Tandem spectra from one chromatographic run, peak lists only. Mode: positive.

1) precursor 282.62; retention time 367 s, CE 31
223.04:157 236.10:142 236.98:274 239.13:199 247.13:130 250.00:638 251.07:754 264.26:310 265.07:999 268.02:121

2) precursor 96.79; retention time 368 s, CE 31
55.05:302 68.11:133 69.15:999 79.25:219

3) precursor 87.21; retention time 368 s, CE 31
55.09:999 57.21:85 69.09:567

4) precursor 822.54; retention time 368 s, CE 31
523.53:665 549.47:999 551.46:243 577.49:412 805.58:80

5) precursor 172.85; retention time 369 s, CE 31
141.05:999

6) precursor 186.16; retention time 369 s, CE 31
110.08:570 123.10:241 143.08:100 151.17:168 153.15:206 154.13:122 157.08:97 167.05:534 168.25:354 169.03:999

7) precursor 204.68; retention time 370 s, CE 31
158.14:60 159.01:100 160.12:135 160.99:999 170.10:79 171.98:128 173.05:59 179.00:172 186.07:328 187.07:497

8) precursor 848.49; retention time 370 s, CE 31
549.49:999 551.64:112 575.49:775 577.47:454 603.49:216 830.98:47 831.59:132

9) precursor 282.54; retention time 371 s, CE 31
153.10:480 223.05:197 235.94:274 236.98:549 239.03:242 249.95:999 251.01:619 253.03:210 264.11:416 265.09:913

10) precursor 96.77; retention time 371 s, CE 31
55.30:728 69.23:999 79.06:133

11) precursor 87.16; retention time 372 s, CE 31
55.10:999 57.10:130 69.07:781

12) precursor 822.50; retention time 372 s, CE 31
523.46:648 549.57:999 551.45:248 577.44:407 805.60:89

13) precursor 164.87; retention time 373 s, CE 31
132.07:41 133.13:999

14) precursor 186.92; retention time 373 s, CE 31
127.11:144 140.24:117 141.08:144 143.10:340 154.07:149 155.09:999 159.09:119 168.22:184 169.05:782 170.07:185

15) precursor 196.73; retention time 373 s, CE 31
137.09:140 152.98:189 154.07:141 163.95:743 165.04:275 166.30:110 166.99:999 167.99:100 178.09:307 179.07:481

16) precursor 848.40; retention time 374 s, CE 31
549.50:999 551.48:120 575.46:833 577.53:483 603.57:216 831.02:38 831.73:127

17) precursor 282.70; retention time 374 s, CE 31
236.95:431 237.94:197 239.02:373 249.95:999 251.01:841 253.01:280 253.95:185 255.04:191 264.03:414 265.14:944

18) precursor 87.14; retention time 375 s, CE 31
55.10:999 57.11:87 69.08:644

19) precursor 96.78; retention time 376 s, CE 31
55.22:426 66.95:189 67.87:73 69.25:999 79.23:762

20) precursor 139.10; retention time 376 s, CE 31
107.07:623 121.05:999 125.09:112 139.02:121

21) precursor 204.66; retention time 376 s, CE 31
158.13:96 159.07:130 160.01:139 161.00:999 171.99:181 172.99:190 176.96:80 179.00:190 186.06:452 187.04:400

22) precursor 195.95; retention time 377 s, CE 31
163.97:999

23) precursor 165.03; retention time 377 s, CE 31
117.97:49 132.01:229 133.00:999 133.95:129

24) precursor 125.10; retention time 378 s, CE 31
93.15:111 107.05:999 125.10:87

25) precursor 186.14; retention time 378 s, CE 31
110.07:860 126.09:232 139.10:171 141.03:179 143.11:208 153.96:408 157.10:224 167.00:999 168.09:446 169.06:937

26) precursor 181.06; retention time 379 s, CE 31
133.17:378 134.16:580 135.10:140 148.96:999 152.09:33 162.06:43 163.06:48

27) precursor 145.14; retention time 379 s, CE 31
85.12:265 99.07:231 127.01:999

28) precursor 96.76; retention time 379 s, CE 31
55.19:309 67.10:88 68.16:144 69.12:643 79.17:999 97.12:45

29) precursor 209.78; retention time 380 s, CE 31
139.05:331 163.05:201 167.09:375 177.02:400 177.94:999 179.07:120 179.95:220 182.03:195 191.15:231 192.06:276

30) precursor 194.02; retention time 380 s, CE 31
147.00:392 148.13:115 148.99:823 150.14:109 161.11:189 161.95:999 164.84:410 166.04:135 175.04:309 176.09:150

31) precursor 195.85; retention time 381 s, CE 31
163.96:999

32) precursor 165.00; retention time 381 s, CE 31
118.00:178 132.00:775 132.99:999 133.99:430 134.95:31 149.93:41

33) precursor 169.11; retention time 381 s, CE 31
107.18:70 123.20:135 131.99:54 136.18:41 136.98:552 140.12:50 141.12:268 150.27:196 151.10:999 152.13:46

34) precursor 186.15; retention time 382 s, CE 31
110.18:377 123.20:81 126.17:130 140.24:121 153.88:999 157.12:116 167.06:440 168.17:293 169.01:397 170.03:118

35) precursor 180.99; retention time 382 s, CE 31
105.07:34 133.08:335 134.14:583 135.12:146 148.94:999 152.08:53 162.11:57 163.10:78

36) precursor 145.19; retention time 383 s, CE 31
85.15:162 99.07:252 127.01:999

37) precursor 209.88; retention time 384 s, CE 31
139.12:87 163.08:112 164.01:66 167.05:96 177.26:101 177.94:999 180.02:45 182.03:58 191.03:65 192.08:65

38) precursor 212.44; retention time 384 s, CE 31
150.13:89 166.06:159 169.05:155 179.99:569 180.95:544 182.07:91 184.12:171 185.06:113 194.03:509 195.02:999

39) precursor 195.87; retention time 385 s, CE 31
164.07:999

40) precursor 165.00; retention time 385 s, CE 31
117.99:159 132.01:641 132.99:999 133.98:387 134.97:31 149.98:32

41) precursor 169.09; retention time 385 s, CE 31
107.12:80 109.14:37 123.15:145 136.99:370 140.18:39 141.12:302 150.28:238 151.09:999 152.13:48

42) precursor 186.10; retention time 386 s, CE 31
110.18:638 139.11:159 140.13:166 143.01:158 153.99:428 157.13:221 167.05:999 168.15:386 169.03:562 170.02:376

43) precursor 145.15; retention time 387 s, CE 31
85.12:126 99.10:245 127.01:999

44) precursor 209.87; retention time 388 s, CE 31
139.15:48 163.03:91 164.09:61 167.10:58 177.88:999 191.08:38 192.04:43

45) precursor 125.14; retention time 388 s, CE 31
93.15:132 97.10:36 107.12:999 125.00:116

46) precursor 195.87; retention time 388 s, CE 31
164.06:999

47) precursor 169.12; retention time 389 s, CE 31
107.10:76 123.14:154 136.98:302 140.14:33 141.14:314 150.23:167 151.09:999 152.15:35

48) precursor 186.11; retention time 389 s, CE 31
110.11:838 123.10:197 139.11:212 143.03:187 153.98:162 157.08:272 167.13:999 168.24:545 169.09:880 170.11:484

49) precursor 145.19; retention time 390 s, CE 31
85.13:121 99.10:298 126.42:50 127.03:999

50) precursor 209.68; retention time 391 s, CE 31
139.06:114 162.97:321 164.03:83 167.14:129 176.93:91 177.95:999 180.03:47 182.03:49 191.08:91 192.11:73

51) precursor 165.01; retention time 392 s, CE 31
118.06:162 131.98:682 132.98:999 133.98:393 149.90:39

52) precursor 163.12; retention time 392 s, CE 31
89.11:109 107.05:390 117.08:90 118.01:228 118.99:73 129.97:87 131.05:239 131.96:999 133.95:642 145.03:151

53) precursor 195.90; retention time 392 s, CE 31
163.96:999

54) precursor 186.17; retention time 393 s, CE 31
110.07:495 123.18:210 139.10:153 140.18:122 143.09:164 157.00:249 167.06:823 168.21:431 169.03:999 170.02:521

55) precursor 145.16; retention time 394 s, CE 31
85.12:106 99.10:277 127.02:999

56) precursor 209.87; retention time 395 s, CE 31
139.11:46 163.05:79 164.09:61 167.17:46 177.90:999

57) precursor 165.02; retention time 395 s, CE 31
118.01:185 132.01:788 133.00:999 133.99:465 134.98:35 149.91:43

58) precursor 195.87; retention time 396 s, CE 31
163.96:999

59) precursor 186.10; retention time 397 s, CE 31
110.10:508 123.10:238 139.08:198 140.08:123 143.04:126 157.13:215 167.06:961 168.20:441 169.01:999 169.99:793

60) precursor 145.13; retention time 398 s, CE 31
85.14:112 98.30:39 99.17:261 127.01:999

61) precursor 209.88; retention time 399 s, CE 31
139.08:38 163.01:60 163.97:59 167.11:46 177.91:999

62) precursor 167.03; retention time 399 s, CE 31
107.20:86 120.12:305 121.10:325 123.14:86 125.19:61 134.12:104 134.96:999 138.08:101 139.09:160 149.03:480

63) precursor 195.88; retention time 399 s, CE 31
163.93:999

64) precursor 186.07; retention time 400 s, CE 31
110.15:438 123.22:202 139.12:156 143.10:139 151.15:118 157.02:189 167.07:807 168.14:320 169.05:999 170.01:761

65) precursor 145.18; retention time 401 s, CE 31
85.14:122 99.16:289 126.99:999

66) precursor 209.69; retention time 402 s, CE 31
139.05:67 163.02:129 164.04:60 167.14:63 177.92:999 191.02:32 192.06:38

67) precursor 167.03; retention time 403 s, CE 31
107.12:95 120.07:641 121.07:432 123.07:142 134.10:119 134.97:999 138.08:158 139.15:246 148.16:104 149.07:604

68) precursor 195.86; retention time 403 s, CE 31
163.95:999

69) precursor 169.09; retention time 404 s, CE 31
107.18:95 109.10:41 123.12:155 137.02:89 140.31:31 141.12:255 150.36:188 151.08:999 152.05:35

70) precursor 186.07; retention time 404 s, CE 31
110.14:456 123.13:217 139.13:125 143.01:193 151.08:122 157.07:203 167.08:737 168.25:387 169.07:999 170.10:809

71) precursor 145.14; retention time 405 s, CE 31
85.15:118 98.27:34 99.12:278 127.07:999

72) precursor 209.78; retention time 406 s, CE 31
139.14:59 162.98:119 163.99:69 167.07:52 177.93:999 191.11:34 192.03:36

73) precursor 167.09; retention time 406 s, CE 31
120.13:845 121.12:684 123.09:181 125.09:124 134.93:953 138.13:171 139.11:332 148.23:128 149.08:999 150.10:142

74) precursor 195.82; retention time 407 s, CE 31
163.93:999 178.06:30

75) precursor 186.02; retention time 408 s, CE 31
110.09:420 123.14:222 139.09:190 142.91:209 151.15:128 157.12:164 167.07:824 168.21:477 169.05:999 170.00:871

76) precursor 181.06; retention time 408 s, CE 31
133.09:611 134.14:999 135.11:301 149.03:957 151.04:31 152.07:124 153.11:55 162.08:111 163.08:227 164.11:39

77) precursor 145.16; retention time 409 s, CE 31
85.15:122 98.30:33 99.09:273 127.03:999

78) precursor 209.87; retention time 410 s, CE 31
139.12:51 163.06:89 164.10:74 167.16:57 177.90:999 191.14:31 192.09:33

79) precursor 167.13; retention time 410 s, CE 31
107.11:159 120.13:909 121.11:666 123.11:209 135.02:565 138.06:149 139.06:363 148.33:232 149.08:999 150.13:253

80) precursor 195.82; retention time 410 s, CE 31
163.16:81 164.04:999 177.09:62 178.01:67

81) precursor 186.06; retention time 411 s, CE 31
110.11:371 120.02:123 123.14:235 139.11:131 143.00:159 157.06:163 167.08:719 168.20:369 169.03:942 170.01:999

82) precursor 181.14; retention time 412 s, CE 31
133.09:541 134.12:999 135.12:271 148.97:470 152.07:105 153.14:41 162.08:81 163.05:179 164.06:38

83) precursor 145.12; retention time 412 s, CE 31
85.11:127 99.01:310 101.99:34 127.03:999

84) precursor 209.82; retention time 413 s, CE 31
139.09:97 163.01:169 164.10:90 167.07:92 177.90:999 191.14:55 192.05:77

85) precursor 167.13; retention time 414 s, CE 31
107.17:139 120.10:825 121.10:738 123.13:171 135.00:312 138.01:182 139.11:337 148.25:134 149.05:999 150.08:187

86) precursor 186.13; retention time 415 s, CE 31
110.12:401 120.11:143 123.13:238 143.03:139 150.98:158 157.09:136 167.07:619 168.27:420 169.01:999 170.01:958

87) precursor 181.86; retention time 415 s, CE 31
133.14:521 134.15:999 135.13:459 136.20:70 149.04:201 153.08:42 154.06:85 162.02:38 163.06:116 164.02:183

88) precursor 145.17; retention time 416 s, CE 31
85.19:124 98.28:43 99.10:295 102.09:41 127.05:999

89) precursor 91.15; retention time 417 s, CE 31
59.09:33 62.27:57 63.22:31 71.78:38 73.05:999 74.28:31

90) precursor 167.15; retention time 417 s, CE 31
107.16:181 120.11:999 121.08:904 123.09:205 135.01:178 138.14:193 139.16:419 148.22:159 149.05:970 150.06:225

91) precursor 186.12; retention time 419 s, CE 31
110.20:297 120.00:131 123.12:215 139.18:109 142.88:198 151.22:128 167.10:531 168.23:311 169.05:963 169.99:999

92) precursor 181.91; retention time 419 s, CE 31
133.16:507 134.14:999 135.12:463 136.19:59 149.03:66 153.06:40 154.09:77 162.01:32 163.07:122 163.96:291

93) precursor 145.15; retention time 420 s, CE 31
85.13:142 98.29:39 99.08:259 101.95:60 127.02:999

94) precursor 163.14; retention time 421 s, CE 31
89.06:266 107.07:999 117.08:178 119.01:121 132.05:292 133.88:239 135.11:83 144.29:79 145.12:293 146.06:317

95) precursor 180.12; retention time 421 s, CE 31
132.10:78 133.10:735 134.11:802 135.13:190 147.00:78 150.94:553 152.08:368 161.15:238 162.04:649 163.14:999

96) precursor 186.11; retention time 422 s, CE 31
110.08:297 120.03:147 123.13:191 142.93:205 151.06:150 157.16:108 167.07:581 168.29:280 169.07:976 170.10:999

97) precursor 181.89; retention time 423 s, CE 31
133.14:460 134.16:999 135.10:413 136.11:57 148.93:38 153.10:35 154.11:71 163.09:111 163.95:322

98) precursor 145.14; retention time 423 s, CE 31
85.19:153 98.27:40 99.14:287 101.95:75 127.03:999

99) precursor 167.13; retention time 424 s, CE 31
107.14:128 120.09:999 121.10:861 123.20:186 125.15:183 138.20:206 139.15:301 147.98:169 149.04:974 150.10:260

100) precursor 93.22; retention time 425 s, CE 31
57.15:93 75.04:999

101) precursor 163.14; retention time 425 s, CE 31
89.16:316 101.09:94 107.12:999 117.09:189 119.03:125 131.98:156 133.99:98 135.02:86 145.03:291 146.04:449

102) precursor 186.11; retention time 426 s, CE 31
110.13:286 120.12:134 123.13:237 139.12:112 143.11:173 151.10:124 167.06:559 168.30:404 169.09:810 170.09:999

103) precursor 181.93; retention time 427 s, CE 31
133.17:498 134.13:999 135.14:439 136.14:64 154.16:76 162.04:39 163.24:176 163.97:402

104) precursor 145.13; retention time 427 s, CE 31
85.14:161 98.28:38 99.11:304 102.09:83 126.16:55 127.03:999

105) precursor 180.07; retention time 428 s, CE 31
105.13:57 132.14:90 133.09:691 134.11:676 135.11:189 150.95:620 152.07:339 161.17:267 162.04:739 163.07:999

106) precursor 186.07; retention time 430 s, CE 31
110.13:270 120.09:121 123.23:216 143.00:147 151.07:121 157.11:113 167.06:641 168.24:359 169.07:890 170.02:999

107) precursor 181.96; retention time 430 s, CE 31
133.15:478 134.17:999 135.13:427 136.19:65 153.08:36 154.17:84 162.00:33 163.21:176 163.99:470

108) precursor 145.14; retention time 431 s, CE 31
85.11:198 98.25:51 99.17:264 101.97:81 127.00:999

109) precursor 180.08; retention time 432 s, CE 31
123.23:53 132.06:99 133.11:825 134.11:861 135.14:212 150.98:562 152.10:350 161.09:222 162.01:882 163.09:999

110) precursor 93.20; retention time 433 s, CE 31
57.13:132 75.08:999

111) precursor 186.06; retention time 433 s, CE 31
110.11:294 120.12:134 123.13:199 139.15:135 142.91:188 157.09:119 167.12:546 168.24:296 169.05:769 170.12:999

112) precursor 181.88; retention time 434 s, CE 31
133.14:519 134.16:999 135.12:409 136.19:57 154.14:71 162.09:40 163.26:149 163.99:409

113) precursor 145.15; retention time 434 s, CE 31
85.13:167 98.26:34 99.11:247 101.97:79 127.02:999

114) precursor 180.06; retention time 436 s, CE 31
105.11:43 132.11:77 133.10:717 134.13:701 135.08:158 150.95:477 152.16:298 160.98:186 162.00:554 163.03:999

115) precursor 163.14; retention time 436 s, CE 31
89.06:279 101.03:82 107.07:999 117.13:155 118.99:84 135.05:84 144.17:61 145.26:397 145.98:433 147.16:57

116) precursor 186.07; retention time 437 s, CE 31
110.11:279 120.01:133 123.21:203 139.18:110 142.89:202 157.05:124 167.07:609 168.29:325 169.03:827 169.98:999

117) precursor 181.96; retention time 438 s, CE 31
133.19:467 134.14:999 135.11:393 136.13:77 153.18:34 154.13:74 162.01:36 163.27:170 163.97:437

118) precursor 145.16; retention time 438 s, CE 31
85.11:212 98.31:34 99.10:263 101.99:66 127.03:999

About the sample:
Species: Rattus norvegicus
Acquired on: Thermo Q Exactive Orbitrap
Study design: Study of cerebral metabolite pools in rat brain after acute cocaine injection and after withdrawal following repeated cocaine, compared with controls.
This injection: material: brain tissue; method: positive mode, reversed phase C18-PFP; chromatography: Reversed phase; ACE Excel 2 C18-PFP (100 x 2.1mm, 2um)
Title: Cocaine administration and withdrawal
Repository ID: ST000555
